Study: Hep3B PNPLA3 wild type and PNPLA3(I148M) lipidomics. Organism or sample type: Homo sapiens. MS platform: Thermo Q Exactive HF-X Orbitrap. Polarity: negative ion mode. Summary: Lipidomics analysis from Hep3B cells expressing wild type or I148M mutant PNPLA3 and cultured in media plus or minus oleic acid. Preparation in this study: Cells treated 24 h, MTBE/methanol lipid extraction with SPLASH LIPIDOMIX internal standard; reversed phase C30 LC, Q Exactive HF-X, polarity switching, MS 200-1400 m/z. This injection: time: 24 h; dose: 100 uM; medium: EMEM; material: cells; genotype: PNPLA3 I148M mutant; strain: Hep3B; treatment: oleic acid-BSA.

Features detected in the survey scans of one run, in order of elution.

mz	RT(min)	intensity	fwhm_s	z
742.462	13.27	1.2e5	13	-
1192.757	13.29	1.6e5	8	1
250.964	13.29	4.0e4	6	-
1480.888	13.31	3.1e5	6	1
786.529	13.31	1.5e5	44	-
757.646	13.31	7.1e4	15	-
1014.488	13.31	4.8e4	9	-
727.601	13.31	4.4e4	40	-
214.409	13.32	9.3e4	16	-
915.598	13.33	2.4e5	7	1
801.572	13.33	2.4e5	8	-
966.566	13.33	2.3e5	25	-
800.562	13.33	1.3e5	11	-
839.562	13.33	1.2e5	15	-
854.644	13.33	8.9e4	16	-
716.618	13.33	4.6e4	23	-
898.523	13.33	4.6e4	7	-
359.071	13.33	4.1e4	22	-
840.575	13.35	1.8e5	13	1
649.514	13.35	1.6e5	26	-
874.570	13.35	8.7e4	24	-
686.573	13.35	6.1e4	8	-
841.625	13.35	4.7e4	14	-
1102.541	13.35	4.6e4	11	-
945.576	13.35	4.2e4	8	-
216.879	13.35	4.0e4	24	-
629.444	13.35	3.9e4	20	-
859.584	13.36	6.7e4	10	-
839.604	13.36	6.5e4	18	-
622.542	13.36	5.7e4	7	-
791.618	13.36	5.2e4	20	-
992.581	13.36	4.1e4	23	-
957.570	13.38	1.6e5	6	1
811.580	13.38	1.1e5	20	-
803.628	13.38	1.0e5	15	-
778.640	13.38	1.0e5	10	-
829.590	13.38	8.9e4	13	-
825.634	13.38	6.9e4	14	-
1025.556	13.38	5.2e4	4	-
232.931	13.38	4.6e4	13	-
267.010	13.38	4.2e4	9	-
842.532	13.39	1.7e5	8	1
873.669	13.39	7.5e4	13	-
822.527	13.39	6.8e4	6	1
667.514	13.39	4.8e4	11	-
690.531	13.39	4.4e4	7	-
212.979	13.41	3.0e5	265	-
407.169	13.41	8.0e4	17	-
1345.796	13.41	4.9e4	5	-
862.597	13.42	2.5e5	15	1
1034.553	13.42	9.5e4	25	-
1269.750	13.42	7.9e4	7	1
910.520	13.44	4.9e4	8	-
874.674	13.44	4.1e4	12	-
968.572	13.44	4.1e4	4	-
827.593	13.44	3.9e4	9	-
1096.523	13.44	3.9e4	15	-
657.475	13.44	3.8e4	21	-
789.612	13.45	3.0e5	14	1
595.325	13.45	5.0e4	11	-
1218.733	13.45	4.1e4	6	-
1353.824	13.47	2.4e5	7	1
1076.524	13.47	3.8e4	8	-
1030.704	13.51	9.5e4	9	1
860.562	13.51	8.4e4	6	-
848.543	13.51	5.3e4	10	1
1454.872	13.51	3.8e4	4	-
904.620	13.53	1.3e5	10	1
655.496	13.53	6.8e4	9	1
704.524	13.54	3.0e5	9	1
1008.538	13.54	5.6e4	23	-
907.627	13.54	4.9e4	18	-
723.487	13.54	4.8e4	10	1
861.565	13.57	4.8e4	6	-
674.513	13.59	2.2e5	8	1
1066.672	13.59	1.9e5	7	1
862.558	13.60	1.7e5	9	1
887.583	13.60	1.6e5	23	-
930.544	13.60	4.8e4	7	-
510.497	13.60	4.1e4	29	-
915.597	13.62	2.5e5	5	1
874.609	13.62	8.0e4	7	1
1251.792	13.62	7.7e4	5	1
892.532	13.62	6.1e4	8	-
699.496	13.62	3.9e4	13	-
824.542	13.63	1.9e5	11	1
568.531	13.63	1.5e5	6	1
610.541	13.63	8.7e4	5	-
214.407	13.63	7.5e4	5	-
941.611	13.63	6.9e4	7	-
912.595	13.65	1.0e5	22	1
866.516	13.65	1.0e5	12	-
687.522	13.65	8.8e4	6	-
831.557	13.65	6.1e4	3	-
844.532	13.65	4.5e4	5	-
1529.131	13.65	3.9e4	9	-
860.547	13.66	1.5e5	8	1
841.649	13.66	1.4e5	23	1
762.384	13.66	7.1e4	7	-
1500.103	13.66	5.3e4	6	1
1554.142	13.66	4.8e4	5	1
462.322	13.66	4.4e4	27	-
409.311	13.66	4.2e4	12	-
775.818	13.66	3.9e4	5	-
1464.893	13.68	3.2e5	7	1
898.514	13.68	2.7e5	7	1
884.630	13.68	1.5e5	21	-
1538.116	13.68	1.3e5	5	1
759.569	13.68	1.1e5	14	-
1542.146	13.68	8.4e4	7	1
768.177	13.68	7.6e4	4	-
852.516	13.68	7.4e4	7	1
774.803	13.68	6.7e4	6	-
1244.749	13.68	6.7e4	9	-
860.497	13.68	6.4e4	8	1
847.617	13.68	5.4e4	14	-
312.172	13.68	4.7e4	61	-
822.605	13.68	4.6e4	11	-
748.617	13.68	4.6e4	45	-
581.138	13.68	4.2e4	25	-
1130.759	13.68	3.8e4	7	-
904.530	13.69	3.0e5	9	1
966.501	13.69	1.0e5	9	1
768.945	13.69	7.5e4	10	-
1034.488	13.69	6.6e4	12	-
1528.129	13.69	5.6e4	7	-
867.517	13.69	3.8e4	8	-
972.519	13.71	1.2e5	8	1
214.404	13.71	8.3e4	32	-
221.154	13.71	6.0e4	23	-
948.550	13.71	5.8e4	14	-
1040.504	13.71	5.1e4	9	-
784.585	13.71	3.7e4	11	-
886.580	13.72	3.4e5	21	-
954.568	13.72	1.1e5	22	-
866.589	13.74	2.1e5	17	1
846.547	13.74	4.0e4	20	-
226.965	13.75	1.0e5	73	-
980.583	13.75	4.0e4	20	-
681.511	13.77	1.1e5	7	1
637.505	13.77	9.5e4	6	1
1253.753	13.77	8.8e4	6	1
1022.552	13.77	4.6e4	22	-
988.694	13.77	4.3e4	6	-
955.568	13.78	5.0e4	25	1
1251.794	13.78	3.9e4	6	-
1367.839	13.80	1.0e5	8	1
749.499	13.80	9.6e4	7	-
1329.802	13.80	7.1e4	7	1
888.578	13.81	1.0e5	14	1
829.581	13.81	7.9e4	30	-
818.536	13.82	1.1e5	6	1
950.609	13.82	5.1e4	21	-
537.525	13.82	4.5e4	25	-
891.681	13.82	4.0e4	15	1
1399.868	13.84	7.3e4	7	1
886.520	13.84	6.0e4	7	1
1180.758	13.84	3.8e4	8	1
838.597	13.85	2.4e5	17	1
1096.856	13.85	1.3e5	30	-
594.547	13.85	9.2e4	6	1
1480.889	13.85	8.9e4	6	1
819.531	13.85	3.9e4	9	-
1014.710	13.87	2.0e5	7	1
848.543	13.87	1.6e5	7	1
962.679	13.87	6.5e4	7	1
916.530	13.87	5.8e4	6	1
744.595	13.87	4.8e4	26	-
1438.878	13.89	2.0e5	6	1
1176.762	13.89	1.5e5	7	-
868.606	13.89	1.1e5	17	1
1218.733	13.89	5.2e4	7	1
662.535	13.89	5.1e4	5	-
223.028	13.89	4.4e4	13	-
600.513	13.90	3.0e5	6	1
627.532	13.90	2.2e5	6	1
1247.309	13.90	6.5e4	8	1
486.997	13.90	4.4e4	58	-
564.536	13.92	3.0e5	7	1
840.574	13.92	2.3e5	10	1
783.572	13.92	1.1e5	10	-
636.558	13.92	9.2e4	7	1
704.546	13.92	8.3e4	7	1
724.520	13.92	7.9e4	6	1
647.466	13.92	5.1e4	43	-
1316.295	13.92	3.9e4	8	1
703.547	13.92	3.7e4	11	-
864.613	13.93	1.9e5	28	1
715.529	13.93	6.2e4	18	-
288.936	13.93	5.1e4	65	-
694.600	13.93	4.8e4	5	-
1277.810	13.95	9.4e4	6	1
316.948	13.96	9.2e4	31	-
741.544	13.96	7.9e4	12	-
202.928	13.96	4.0e4	26	-
228.905	13.98	1.3e5	20	-
233.930	13.98	6.5e4	75	-
707.528	13.98	4.7e4	6	1
446.906	13.98	3.7e4	27	-
775.515	13.99	5.4e4	8	-
